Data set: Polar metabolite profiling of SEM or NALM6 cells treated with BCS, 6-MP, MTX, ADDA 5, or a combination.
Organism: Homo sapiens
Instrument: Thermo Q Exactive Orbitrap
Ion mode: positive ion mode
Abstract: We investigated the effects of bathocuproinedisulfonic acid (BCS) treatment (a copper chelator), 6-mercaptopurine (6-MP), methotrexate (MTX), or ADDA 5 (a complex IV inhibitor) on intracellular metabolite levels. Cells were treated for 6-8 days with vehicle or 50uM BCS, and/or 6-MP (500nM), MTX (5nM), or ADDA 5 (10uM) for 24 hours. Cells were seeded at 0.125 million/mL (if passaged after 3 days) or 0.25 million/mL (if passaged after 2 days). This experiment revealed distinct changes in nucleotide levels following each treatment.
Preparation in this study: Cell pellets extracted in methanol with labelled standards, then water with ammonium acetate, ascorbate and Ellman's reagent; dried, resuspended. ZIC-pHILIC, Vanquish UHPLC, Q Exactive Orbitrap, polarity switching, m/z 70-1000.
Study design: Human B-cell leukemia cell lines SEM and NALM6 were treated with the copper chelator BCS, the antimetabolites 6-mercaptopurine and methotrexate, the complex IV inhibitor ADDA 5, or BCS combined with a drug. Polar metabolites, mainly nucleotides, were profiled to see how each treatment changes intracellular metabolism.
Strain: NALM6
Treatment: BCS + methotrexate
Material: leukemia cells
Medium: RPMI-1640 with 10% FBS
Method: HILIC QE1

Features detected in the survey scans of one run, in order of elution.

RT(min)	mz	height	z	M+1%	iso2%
3.90	152.107	1.5e5	-	-	-
3.90	484.253	1.4e5	-	-	-
3.90	169.068	1.3e5	-	-	-
3.90	158.090	1.3e5	-	-	-
3.90	266.113	1.3e5	-	-	-
3.90	191.066	1.2e5	-	-	-
3.90	147.080	1.2e5	-	-	-
3.90	747.607	1.1e5	-	-	-
3.90	257.113	1.1e5	-	-	-
3.90	147.055	1.1e5	-	-	-
3.90	303.118	1.1e5	-	-	-
3.90	795.607	1.0e5	-	-	-
3.90	326.145	8.3e4	-	-	-
3.93	162.055	5.4e5	-	-	-
3.93	424.026	2.5e5	-	-	-
3.93	187.079	2.5e5	-	-	-
3.93	255.097	1.8e5	-	-	-
3.93	257.022	1.4e5	-	-	-
3.93	150.026	1.3e5	-	-	-
3.93	251.185	1.2e5	-	-	-
3.95	146.044	3.0e5	-	-	-
3.95	406.016	2.6e5	-	-	-
3.95	421.335	1.2e5	-	-	-
3.95	420.318	1.2e5	-	-	-
3.95	269.077	1.1e5	-	-	-
3.95	135.101	7.5e4	-	-	-
3.98	114.066	7.7e5	-	-	-
3.98	290.240	1.1e5	-	-	-
3.98	169.097	1.1e5	-	-	-
4.01	401.984	1.6e5	-	-	-
4.01	452.021	1.5e5	-	-	-
4.01	152.016	1.3e5	-	-	-
4.01	280.100	1.0e5	-	-	-
4.01	198.185	9.7e4	-	-	-
4.01	314.134	8.6e4	-	-	-
4.03	192.086	8.6e5	-	-	-
4.03	165.066	8.1e5	-	-	-
4.03	273.119	4.7e5	-	-	-
4.03	291.118	4.5e5	-	-	-
4.03	455.032	4.2e5	-	-	-
4.03	127.039	1.5e5	-	-	-
4.03	349.978	1.5e5	-	-	-
4.03	442.037	1.3e5	-	-	-
4.03	199.079	1.2e5	-	-	-
4.03	348.994	8.5e4	-	-	-
4.06	202.016	1.5e5	-	-	-
4.06	206.102	1.3e5	-	-	-
4.06	148.087	9.0e4	-	-	-
4.11	187.107	1.3e5	-	-	-
4.14	254.124	3.4e5	-	-	-
4.14	226.071	2.0e5	-	-	-
4.14	664.456	1.6e5	-	-	-
4.14	126.074	1.1e5	-	-	-
4.14	113.107	1.0e5	-	-	-
4.14	283.038	9.4e4	-	-	-
4.14	182.190	8.6e4	-	-	-
4.14	81.017	6.8e4	-	-	-
4.17	99.074	5.8e5	-	-	-
4.17	241.064	3.8e5	-	-	-
4.17	244.081	3.5e5	-	-	-
4.17	414.034	3.3e5	-	-	-
4.17	257.039	1.9e5	-	-	-
4.17	89.995	1.7e5	-	-	-
4.17	396.979	1.5e5	-	-	-
4.17	338.097	1.2e5	-	-	-
4.17	282.054	1.1e5	-	-	-
4.17	140.016	1.1e5	-	-	-
4.17	170.044	8.9e4	-	-	-
4.17	869.942	7.4e4	-	-	-
4.19	271.038	5.2e5	-	-	-
4.19	166.050	4.8e5	-	-	-
4.19	124.079	4.2e5	-	-	-
4.19	185.055	2.9e5	-	-	-
4.19	429.016	1.5e5	-	-	-
4.19	150.102	1.0e5	-	-	-
4.19	747.607	9.8e4	-	-	-
4.19	335.106	9.7e4	-	-	-
4.19	237.163	9.0e4	-	-	-
4.19	151.050	7.0e4	-	-	-
4.22	108.044	1.4e5	-	-	-
4.25	211.169	1.2e5	-	-	-
4.25	247.093	9.7e4	-	-	-
4.25	133.079	9.2e4	-	-	-
4.27	124.100	1.4e5	-	-	-
4.30	82.052	8.8e5	-	-	-
4.30	111.066	4.8e5	-	-	-
4.30	124.050	4.5e5	-	-	-
4.30	99.074	4.2e5	-	-	-
4.30	163.097	3.1e5	-	-	-
4.30	201.083	2.0e5	-	-	-
4.30	202.084	1.2e5	-	-	-
4.30	774.599	8.9e4	-	-	-
4.30	138.122	8.7e4	-	-	-
4.30	258.060	8.6e4	-	-	-
4.30	165.113	8.3e4	-	-	-
4.32	204.123	8.1e5	-	-	-
4.32	124.094	4.1e5	-	-	-
4.32	202.094	2.7e5	-	-	-
4.32	286.139	2.1e5	-	-	-
4.32	316.102	1.4e5	-	-	-
4.32	139.086	1.2e5	-	-	-
4.32	744.589	1.1e5	-	-	-
4.32	97.076	9.9e4	-	-	-
4.32	131.085	9.4e4	-	-	-
4.32	280.100	8.5e4	-	-	-
4.35	124.063	8.0e5	-	-	-
4.35	351.010	4.7e5	-	-	-
4.35	294.054	1.6e5	-	-	-
4.35	330.081	1.3e5	-	-	-
4.35	147.091	1.0e5	-	-	-
4.35	813.616	9.2e4	-	-	-
4.35	193.158	8.7e4	-	-	-
4.38	89.997	2.3e5	-	-	-
4.38	544.032	2.0e5	-	-	-
4.38	327.118	2.0e5	-	-	-
4.38	413.968	1.9e5	-	-	-
4.38	274.103	1.6e5	-	-	-
4.38	206.102	1.4e5	-	-	-
4.38	174.089	1.3e5	-	-	-
4.38	309.065	1.2e5	-	-	-
4.38	132.107	1.2e5	-	-	-
4.38	448.232	1.0e5	-	-	-
4.38	178.159	9.8e4	-	-	-
4.38	103.500	8.5e4	-	-	-
4.40	413.976	3.7e5	-	-	-
4.40	158.044	2.8e5	-	-	-
4.40	528.073	1.8e5	-	-	-
4.40	200.183	1.2e5	-	-	-
4.40	109.052	1.2e5	-	-	-
4.43	122.060	7.1e5	-	-	-
4.43	378.075	2.0e5	-	-	-
4.43	182.044	1.6e5	-	-	-
4.43	442.037	1.5e5	-	-	-
4.43	228.232	1.5e5	-	-	-
4.43	338.341	1.3e5	-	-	-
4.43	380.964	1.2e5	-	-	-
4.43	199.144	1.1e5	-	-	-
4.43	830.902	1.1e5	-	-	-
4.43	164.082	9.4e4	-	-	-
4.43	344.097	8.5e4	-	-	-
4.43	548.228	7.7e4	-	-	-
4.43	91.723	7.0e4	-	-	-
4.46	417.004	7.4e5	-	-	-
4.46	413.983	4.0e5	-	-	-
4.46	569.009	1.3e5	-	-	-
4.46	103.039	9.0e4	-	-	-
4.46	123.100	8.4e4	-	-	-
4.46	373.124	8.0e4	-	-	-
4.46	175.071	7.4e4	-	-	-
4.48	153.042	1.8e5	-	-	-
4.48	212.072	1.4e5	-	-	-
4.48	282.054	1.0e5	-	-	-
4.48	256.081	9.2e4	-	-	-
4.51	275.123	6.2e5	-	-	-
4.51	502.243	1.8e5	-	-	-
4.51	148.087	1.8e5	-	-	-
4.51	366.985	1.2e5	-	-	-
4.51	191.027	7.0e4	-	-	-
4.54	414.043	1.1e5	-	-	-
4.54	251.185	7.1e4	-	-	-
4.56	266.088	3.0e5	-	-	-
4.56	382.999	2.4e5	-	-	-
4.56	362.973	1.9e5	-	-	-
4.56	401.985	1.2e5	-	-	-
4.56	284.098	1.1e5	-	-	-
4.59	292.113	1.3e5	-	-	-
4.62	124.093	7.5e5	-	-	-
4.62	395.971	6.9e5	-	-	-
4.62	380.984	4.4e5	-	-	-
4.62	166.108	3.1e5	-	-	-
4.62	124.097	2.7e5	-	-	-
4.62	413.022	2.6e5	-	-	-
4.62	346.979	1.6e5	-	-	-
4.62	452.021	1.0e5	-	-	-
4.62	302.989	1.0e5	-	-	-
4.62	134.106	9.9e4	-	-	-
4.62	237.196	9.5e4	-	-	-
4.64	336.023	8.3e5	-	-	-
4.64	395.995	5.4e5	1	19	-
4.64	379.976	5.2e5	-	-	-
4.64	365.997	5.2e5	-	-	-
4.64	367.005	5.1e5	-	-	-
4.64	184.006	4.1e5	-	-	-
4.64	613.000	3.7e5	-	-	-
4.64	581.009	2.4e5	-	-	-
4.64	156.011	2.4e5	-	-	-
4.64	398.011	2.4e5	-	-	-
4.64	610.983	2.1e5	-	-	-
4.64	565.998	2.0e5	-	-	-
4.64	430.000	1.9e5	-	-	-
4.64	414.028	1.7e5	-	-	-
4.64	338.018	8.5e4	-	-	-
4.67	348.994	9.3e4	-	-	-
4.70	187.180	2.8e5	-	-	-
4.70	561.074	1.9e5	-	-	-
4.72	171.076	7.9e5	-	-	-
4.72	398.977	6.2e5	-	-	-
4.72	215.066	5.0e5	-	-	-
4.72	227.066	4.5e5	-	-	-
4.72	384.085	4.5e5	-	-	-
